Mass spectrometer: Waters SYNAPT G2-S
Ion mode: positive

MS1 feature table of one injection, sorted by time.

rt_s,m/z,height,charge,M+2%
515,700.425,2.5e4,1,7
515,749.406,2.5e4,1,-
515,788.477,2.1e4,1,13
515,705.380,2.0e4,1,-
515,793.432,1.7e4,1,-
515,656.399,1.5e4,1,-
515,765.379,1.5e4,1,-
515,661.354,1.2e4,1,-
515,721.354,1.1e4,1,-
515,612.372,9.8e3,1,-
515,809.406,9.3e3,1,-
515,617.327,8.7e3,-,-
515,727.425,8.0e3,-,-
515,683.399,7.7e3,1,-
515,568.347,7.3e3,-,-
515,573.301,7.0e3,-,-
515,529.277,6.2e3,-,-
515,677.329,5.8e3,-,-
515,239.162,5.1e3,-,-
515,771.450,5.0e3,-,-
515,633.302,4.5e3,-,-
515,408.211,4.3e3,-,-
515,639.371,4.1e3,-,-
515,485.251,4.1e3,-,-
515,589.275,3.5e3,-,-
515,551.319,3.5e3,-,-
515,897.462,3.4e3,-,-
517,285.203,2.0e4,-,-
517,301.178,3.2e3,-,-
519,219.174,3.5e4,-,-
519,359.218,8.0e3,1,-
519,229.086,4.3e3,-,-
519,329.230,4.2e3,-,-
519,542.324,3.1e3,1,-
521,293.210,4.5e4,1,-
521,288.253,2.0e4,1,-
521,337.234,1.8e4,1,-
521,167.070,9.4e3,-,-
521,310.235,7.0e3,-,-
521,353.208,6.5e3,-,-
521,191.179,5.3e3,-,-
521,369.383,3.9e3,1,-
521,298.346,3.4e3,-,-
521,253.216,3.4e3,-,-
521,135.117,3.3e3,-,-
523,358.979,5.9e3,-,-
523,253.141,5.0e3,1,-
523,381.260,4.7e3,-,-
523,360.977,3.5e3,-,-
526,337.104,5.0e4,-,-
526,149.060,7.8e3,-,-
526,244.227,3.2e3,-,-
528,388.341,5.7e3,-,-
530,333.203,1.2e4,1,-
530,664.437,4.1e3,2,-
530,667.419,3.9e3,-,-
530,275.200,3.3e3,-,-
532,332.331,1.7e4,-,-
532,359.240,6.0e3,-,-
532,661.956,5.8e3,2,-
532,453.157,3.4e3,-,-
532,349.177,2.9e3,-,-
534,284.330,3.1e4,-,-
534,437.139,3.5e3,-,-
537,241.177,5.7e4,-,-
537,568.338,3.2e4,1,11
537,659.479,4.4e3,1,-
537,642.924,3.3e3,-,-
537,649.407,3.2e3,-,-
539,222.091,4.6e3,-,-
539,743.953,3.4e3,-,-
539,428.372,3.3e3,-,-
541,544.338,2.9e4,1,7
541,227.200,5.0e3,-,-
541,542.320,3.4e3,-,-
541,721.941,3.3e3,2,-
541,724.419,3.0e3,2,-
541,349.236,3.0e3,-,-
541,702.434,2.8e3,-,-
543,520.338,7.1e4,1,6
543,335.221,5.9e4,1,-
543,389.229,2.9e4,1,-
543,639.943,9.0e3,2,-
543,200.200,7.1e3,-,-
543,405.202,6.2e3,1,-
543,289.216,6.2e3,1,-
543,332.144,5.8e3,-,-
543,315.194,5.4e3,-,-
543,437.313,3.2e3,-,-
543,187.148,2.9e3,-,-
543,677.916,2.9e3,-,-
545,319.224,3.1e4,1,-
545,399.357,1.4e4,1,-
545,296.294,1.2e4,1,-
545,327.077,9.3e3,-,-
545,271.205,5.1e3,-,-
545,421.339,5.0e3,-,-
545,642.422,5.0e3,1,-
545,672.424,3.7e3,-,-
545,151.148,3.2e3,-,-
545,711.503,2.9e3,2,-
547,279.231,2.7e5,1,2
547,358.979,2.6e4,1,57
547,335.151,1.9e4,1,40
547,261.221,1.3e4,1,-
547,243.211,8.4e3,1,-
547,343.224,7.4e3,1,-
547,223.169,5.6e3,-,-
547,209.153,5.5e3,-,-
547,333.149,5.2e3,-,-
547,137.133,5.2e3,-,-
547,340.393,4.3e3,-,-
547,173.132,4.2e3,-,-
547,81.070,3.5e3,-,-
547,694.444,3.1e3,2,-
547,195.138,2.9e3,-,-
550,284.294,7.9e3,-,-
550,637.465,6.6e3,2,-
550,620.409,6.2e3,2,-
550,650.409,5.7e3,1,-
550,416.372,5.1e3,-,-
550,691.966,4.7e3,2,-
550,713.980,3.2e3,-,-
552,289.153,3.2e4,1,-
552,235.169,1.2e4,1,-
552,267.171,1.0e4,-,-
552,709.426,7.8e3,1,-
552,615.452,7.8e3,-,-
552,310.310,7.2e3,-,-
552,211.109,5.6e3,-,-
552,257.211,5.5e3,-,-
552,98.984,5.3e3,-,-
552,179.143,5.1e3,-,-
552,725.400,4.5e3,-,-
552,463.170,3.8e3,-,-
552,351.146,3.7e3,-,-
552,689.489,3.7e3,2,-
554,161.096,1.2e4,-,-
554,249.184,8.4e3,-,-
554,628.952,3.0e3,-,-
556,317.210,6.9e4,1,-
556,312.362,1.3e4,-,-
556,357.203,1.1e4,1,-
556,617.930,1.1e4,2,-
556,295.226,1.0e4,1,-
556,546.355,9.7e3,1,-
556,333.181,5.5e3,-,-
556,628.899,4.1e3,2,-
556,606.940,3.8e3,2,-
556,391.141,3.7e3,-,-
556,257.189,3.1e3,-,-
558,399.250,2.7e5,1,3
558,421.232,1.7e5,1,3
558,277.216,5.9e4,1,-
558,437.205,3.8e4,1,12
558,299.161,2.6e4,1,-
558,589.843,6.4e3,-,-
558,669.953,6.1e3,2,-
558,203.106,6.0e3,-,-
558,615.955,5.9e3,2,-
558,611.855,5.3e3,-,-
558,587.363,5.2e3,-,-
558,650.416,5.1e3,2,-
558,259.205,4.4e3,-,-
558,667.477,4.0e3,2,-
558,199.073,3.7e3,-,-
558,631.393,3.6e3,-,-
558,598.427,3.3e3,2,-
558,392.172,3.2e3,-,-
558,680.419,3.1e3,2,-
558,355.079,3.1e3,-,-
558,241.195,3.0e3,-,-
560,496.339,1.4e5,1,4
560,355.224,9.4e3,-,-
560,567.829,8.4e3,-,-
560,545.817,8.1e3,2,-
560,523.803,8.1e3,-,-
560,647.936,6.6e3,2,-
560,565.352,6.6e3,-,-
560,377.206,5.8e3,-,-
560,518.320,5.8e3,-,-
560,521.327,5.2e3,-,-
560,526.282,4.9e3,-,-
560,645.465,3.8e3,2,-
560,655.929,3.0e3,-,-
560,478.328,2.9e3,-,-
560,249.221,2.8e3,-,-
562,365.135,2.9e4,1,-
562,897.495,1.2e4,1,-
562,936.565,1.2e4,1,-
562,941.520,1.1e4,1,-
562,980.591,8.8e3,-,-
562,593.439,8.7e3,2,-
562,625.923,8.2e3,2,-
562,957.495,7.9e3,-,-
562,985.547,7.5e3,-,-
562,381.109,6.4e3,-,-
562,325.213,6.3e3,-,-
562,501.791,6.0e3,2,-
562,598.396,5.4e3,2,-
562,163.075,4.2e3,-,-
562,337.167,3.5e3,-,-
562,658.406,3.1e3,2,-
562,105.070,3.0e3,-,-
564,848.513,2.4e4,1,-
564,804.487,2.3e4,1,-
564,853.469,1.8e4,1,-
564,809.443,1.7e4,1,-
564,765.417,1.7e4,1,-
564,892.539,1.7e4,1,-
564,595.918,1.2e4,2,-
564,869.442,1.2e4,1,-
564,825.417,1.2e4,1,-
564,316.284,1.0e4,-,-
564,263.236,9.6e3,1,-
564,913.468,9.2e3,-,-
564,313.235,8.9e3,-,-
564,576.412,8.3e3,1,-
564,341.208,5.9e3,-,-
564,269.209,5.8e3,-,-
564,581.367,5.3e3,-,-
564,584.926,4.4e3,2,-
564,620.439,4.1e3,-,-
564,623.450,3.9e3,2,-
564,625.390,3.7e3,-,-
566,335.125,8.2e4,1,-
566,149.023,3.9e4,-,-
566,368.424,3.3e4,1,-
566,716.435,2.5e4,1,-
566,672.409,2.3e4,1,-
566,760.461,2.2e4,1,-
566,628.386,2.1e4,1,-
566,351.099,2.1e4,1,-
566,721.391,2.0e4,1,-
566,677.364,2.0e4,-,-
566,405.259,1.5e4,-,-
566,449.286,1.5e4,-,-
566,737.363,1.3e4,-,-
566,493.312,1.1e4,-,-
566,781.389,1.1e4,-,-
566,693.338,1.0e4,-,-
566,276.052,8.0e3,-,-
566,532.384,7.2e3,-,-
566,537.339,6.8e3,-,-
566,606.385,6.2e3,2,-
566,273.184,5.6e3,-,-
566,361.234,4.9e3,-,-
566,791.474,4.1e3,-,-
566,636.391,3.8e3,2,-
566,879.526,3.5e3,-,-
566,515.358,3.0e3,-,-
566,1189.777,2.9e3,1,-
566,1173.802,2.9e3,-,-
569,522.354,7.3e4,1,7
569,589.312,2.5e4,-,-
569,584.364,2.2e4,1,-
569,633.338,2.0e4,1,-
569,388.393,1.2e4,-,-
569,649.312,1.0e4,-,-
569,603.909,8.6e3,2,-
569,272.258,6.8e3,-,-
569,835.499,4.7e3,-,-
569,554.400,4.3e3,-,-
569,177.164,4.1e3,-,-
569,747.450,3.8e3,-,-
569,614.377,3.5e3,2,-
569,1129.776,3.4e3,-,-
569,659.400,3.0e3,-,-
571,482.359,4.6e4,1,-
571,573.905,1.1e4,1,-
571,571.426,1.1e4,2,-
571,576.383,7.1e3,2,-
571,245.189,6.0e3,-,-
571,703.422,4.0e3,-,-
571,584.871,3.6e3,-,-
573,301.140,5.1e4,1,-
573,340.393,5.0e4,-,-
573,386.398,9.6e3,-,-
573,581.895,9.3e3,2,-
573,562.913,6.7e3,2,-
573,317.114,5.4e3,-,-
573,1145.752,5.4e3,1,-
573,601.439,4.9e3,2,-
573,592.361,4.2e3,-,-
573,579.425,4.2e3,2,-
573,150.026,3.2e3,-,-
573,183.138,2.9e3,-,-
575,750.560,4.1e4,1,-
575,297.242,1.1e4,-,-
575,280.235,6.8e3,-,-
575,859.536,5.4e3,1,-
575,353.161,4.7e3,-,-
575,1085.750,4.1e3,1,-
575,1080.794,4.1e3,1,-
575,565.391,4.0e3,2,-
575,251.236,3.6e3,-,-
575,919.537,3.1e3,1,-
577,771.483,1.4e4,1,-
577,810.555,1.2e4,1,-
577,551.891,1.1e4,2,-
577,815.510,8.3e3,-,-
577,854.582,6.8e3,-,-
577,252.159,6.0e3,-,-
577,875.511,5.3e3,-,-
577,832.490,5.2e3,-,-
577,443.297,4.1e3,-,-
577,570.351,3.3e3,-,-
579,508.374,3.9e4,1,-
579,722.503,3.0e4,1,15
579,766.528,1.9e4,1,-
579,727.458,1.9e4,1,-
579,743.432,1.7e4,1,24
579,787.458,1.2e4,1,-
579,559.881,8.6e3,2,-
579,562.357,6.9e3,2,-
579,554.370,5.8e3,2,-
579,1101.726,5.3e3,1,-
579,540.900,5.1e3,-,-
579,543.379,4.0e3,2,-
579,487.322,3.2e3,-,-
579,356.296,3.1e3,-,-
581,427.388,1.7e5,1,-
581,324.325,1.3e5,1,-
581,634.451,5.6e4,1,8
581,678.476,4.1e4,1,10
581,639.406,3.7e4,1,9
581,655.380,3.4e4,1,18
581,683.432,2.8e4,1,-
581,699.406,2.4e4,1,-
581,661.450,1.3e4,1,-
581,449.371,1.2e4,-,-
581,549.413,9.8e3,2,-
581,705.476,8.8e3,1,-
581,749.504,6.0e3,-,-
581,540.344,5.5e3,-,-
581,518.887,5.3e3,-,-
581,510.349,5.1e3,-,-
583,546.399,8.3e4,1,8
583,551.354,8.0e4,1,7
583,590.424,7.3e4,1,7
583,595.380,5.2e4,1,9
583,567.328,4.9e4,1,14
583,529.372,4.4e4,1,9
583,611.354,4.1e4,1,16
583,573.398,2.9e4,1,-
583,617.424,2.2e4,1,-
583,1057.699,6.7e3,-,-
583,537.869,5.7e3,2,-
583,1036.768,4.8e3,1,-
583,1041.725,4.6e3,1,-
583,283.225,4.3e3,-,-
583,564.364,3.7e3,-,-
583,521.366,3.4e3,-,-
585,368.424,4.5e5,1,-
585,463.302,1.4e5,1,6
585,507.328,1.2e5,1,6
585,419.276,9.1e4,1,-
585,502.372,7.0e4,1,6
585,441.320,6.2e4,1,-
585,485.346,5.6e4,1,8
585,523.301,4.8e4,1,13
585,479.275,4.0e4,1,14
585,458.346,4.0e4,1,-
585,397.294,2.5e4,-,-
585,375.250,2.4e4,1,-
585,435.249,2.4e4,1,-
585,271.154,1.3e4,-,-
585,315.180,1.3e4,-,-
585,391.223,8.1e3,-,-
585,529.879,8.0e3,-,-
585,359.205,6.7e3,-,-
585,414.320,5.8e3,-,-
585,486.378,5.5e3,-,-
585,121.065,4.6e3,-,-
585,331.224,4.2e3,-,-
585,527.903,3.4e3,-,-
587,442.353,3.2e3,-,-
